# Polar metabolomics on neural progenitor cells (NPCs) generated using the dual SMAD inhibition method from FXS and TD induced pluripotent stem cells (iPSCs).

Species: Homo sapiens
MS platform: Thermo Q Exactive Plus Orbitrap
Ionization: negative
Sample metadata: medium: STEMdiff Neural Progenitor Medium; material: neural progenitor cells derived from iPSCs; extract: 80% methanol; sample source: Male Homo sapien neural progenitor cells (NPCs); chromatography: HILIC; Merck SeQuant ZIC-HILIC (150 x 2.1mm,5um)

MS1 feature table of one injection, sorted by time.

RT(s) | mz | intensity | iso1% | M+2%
646 | 106.043 | 1.4e5 | - | -
646 | 144.019 | 1.4e5 | - | -
646 | 96.044 | 1.3e5 | - | -
646 | 106.036 | 1.3e5 | - | -
646 | 124.058 | 1.3e5 | - | -
646 | 667.065 | 3.9e5 | 31 | 51
647 | 633.127 | 1.2e6 | 25 | -
647 | 731.101 | 2.3e5 | - | -
647 | 354.061 | 2.1e5 | - | -
647 | 306.067 | 1.9e5 | 34 | -
647 | 185.154 | 1.3e5 | - | -
649 | 261.073 | 9.1e5 | 10 | -
649 | 132.029 | 1.5e5 | - | -
649 | 229.046 | 8.0e5 | 8 | -
650 | 709.116 | 4.1e5 | 29 | -
650 | 275.018 | 2.1e5 | - | -
650 | 105.018 | 1.4e5 | - | -
652 | 345.024 | 4.3e5 | 7 | -
652 | 404.043 | 1.9e5 | 12 | -
652 | 401.050 | 6.0e5 | 13 | -
652 | 252.915 | 3.9e5 | - | -
652 | 348.903 | 3.1e5 | 13 | 8
653 | 194.936 | 9.6e5 | - | -
653 | 270.925 | 1.9e5 | - | -
653 | 109.003 | 1.5e5 | - | -
653 | 272.914 | 1.3e5 | - | -
653 | 121.003 | 1.2e5 | - | -
655 | 98.954 | 1.1e6 | - | -
655 | 216.909 | 6.7e5 | - | -
655 | 216.919 | 5.1e5 | - | -
655 | 196.922 | 3.5e5 | - | -
655 | 254.904 | 3.2e5 | - | -
655 | 97.958 | 2.1e5 | - | -
655 | 138.969 | 2.1e5 | - | -
655 | 98.963 | 1.8e5 | - | -
655 | 314.895 | 1.3e5 | - | -
655 | 126.055 | 1.3e5 | - | -
656 | 118.941 | 3.7e5 | - | -
656 | 129.037 | 2.1e5 | - | -
656 | 288.987 | 1.8e5 | - | -
656 | 191.009 | 1.7e5 | - | -
656 | 602.909 | 1.7e5 | 24 | -
658 | 504.930 | 6.1e5 | 24 | 15
658 | 442.017 | 2.2e5 | - | -
659 | 251.962 | 3.2e5 | - | -
660 | 372.971 | 1.1e6 | 13 | -
660 | 293.997 | 3.2e5 | - | -
660 | 371.974 | 2.8e5 | - | -
660 | 402.995 | 2.0e5 | - | -
662 | 126.018 | 2.1e5 | - | -
662 | 187.081 | 1.6e5 | - | -
662 | 214.109 | 1.3e5 | - | -
662 | 204.052 | 1.2e5 | - | -
663 | 85.028 | 6.7e5 | - | -
663 | 296.982 | 2.4e5 | - | -
663 | 450.948 | 2.2e5 | 29 | -
663 | 201.089 | 2.1e5 | - | -
663 | 172.070 | 2.0e5 | - | -
663 | 220.083 | 1.8e5 | - | -
663 | 206.068 | 1.7e5 | - | -
663 | 221.068 | 1.7e5 | - | -
663 | 310.979 | 1.7e5 | - | -
663 | 106.036 | 1.6e5 | - | -
663 | 187.073 | 1.6e5 | - | -
663 | 212.988 | 1.5e5 | - | -
663 | 121.059 | 1.5e5 | - | -
663 | 131.043 | 1.4e5 | - | -
663 | 187.098 | 1.4e5 | - | -
663 | 119.043 | 1.3e5 | - | -
663 | 217.016 | 1.2e5 | - | -
665 | 230.999 | 1.5e5 | - | -
668 | 229.084 | 4.0e5 | - | -
668 | 141.029 | 3.0e5 | - | -
668 | 167.056 | 2.9e5 | - | -
668 | 220.083 | 2.5e5 | - | -
668 | 146.046 | 2.3e5 | - | -
668 | 168.077 | 2.2e5 | - | -
668 | 251.105 | 2.2e5 | - | -
668 | 112.003 | 2.1e5 | - | -
668 | 282.111 | 2.0e5 | - | -
668 | 154.025 | 1.7e5 | - | -
668 | 139.061 | 1.5e5 | - | -
668 | 165.066 | 1.4e5 | - | -
668 | 259.022 | 1.4e5 | - | -
668 | 84.044 | 1.2e5 | - | -
668 | 478.922 | 1.6e5 | - | -
669 | 138.066 | 1.1e6 | - | -
669 | 94.003 | 1.0e6 | - | -
669 | 138.030 | 8.2e5 | - | -
669 | 139.050 | 7.3e5 | - | -
669 | 135.030 | 7.3e5 | - | -
669 | 117.019 | 6.2e5 | - | -
669 | 147.030 | 5.7e5 | - | -
669 | 188.057 | 5.6e5 | - | -
669 | 135.066 | 5.0e5 | - | -
669 | 262.057 | 4.9e5 | 7 | -
669 | 176.046 | 4.6e5 | - | -
669 | 458.949 | 4.1e5 | - | -
669 | 104.024 | 4.1e5 | - | -
669 | 76.003 | 3.8e5 | - | -
